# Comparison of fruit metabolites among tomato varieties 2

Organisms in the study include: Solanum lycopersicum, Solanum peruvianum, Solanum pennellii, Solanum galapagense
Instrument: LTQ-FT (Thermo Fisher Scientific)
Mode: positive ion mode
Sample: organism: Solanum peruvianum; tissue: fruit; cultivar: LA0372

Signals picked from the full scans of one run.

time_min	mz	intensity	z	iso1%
44.50	941.624	1.7e4	-	-
44.50	716.507	9.7e3	-	-
44.52	779.571	2.3e4	-	-
44.52	266.233	2.2e4	-	-
44.52	540.622	7.6e3	-	-
44.55	249.206	2.0e4	-	-
44.55	540.604	1.6e4	-	-
44.55	854.587	8.7e3	-	-
44.58	811.385	8.2e3	-	-
44.58	1101.662	6.9e3	-	-
44.58	743.514	6.4e3	-	-
44.61	958.649	1.9e4	-	-
44.61	359.750	9.3e3	-	-
44.61	377.047	5.9e3	-	-
44.63	780.523	2.6e4	-	-
44.63	309.998	2.3e4	-	-
44.63	376.049	6.9e3	-	-
44.63	609.309	6.8e3	-	-
44.63	540.956	4.4e3	-	-
44.69	308.001	2.7e4	-	-
44.69	786.496	1.0e4	-	-
44.74	325.322	1.3e4	-	-
44.74	540.939	1.2e4	-	-
44.74	618.519	9.3e3	-	-
44.77	311.995	8.7e3	-	-
44.80	541.282	3.5e4	-	-
44.80	818.915	8.4e3	-	-
44.82	810.561	9.2e3	-	-
44.85	327.272	1.3e4	-	-
44.85	1132.738	7.3e3	-	-
44.88	236.178	7.9e3	-	-
44.91	381.036	2.5e4	-	-
44.91	610.297	8.5e3	-	-
44.91	754.542	8.0e3	-	-
45.04	784.560	5.1e3	-	-
45.07	1120.732	1.0e4	-	-
45.07	1102.662	6.2e3	-	-
45.09	541.273	9.7e3	-	-
45.15	783.555	1.9e4	-	-
45.15	742.511	1.4e4	-	-
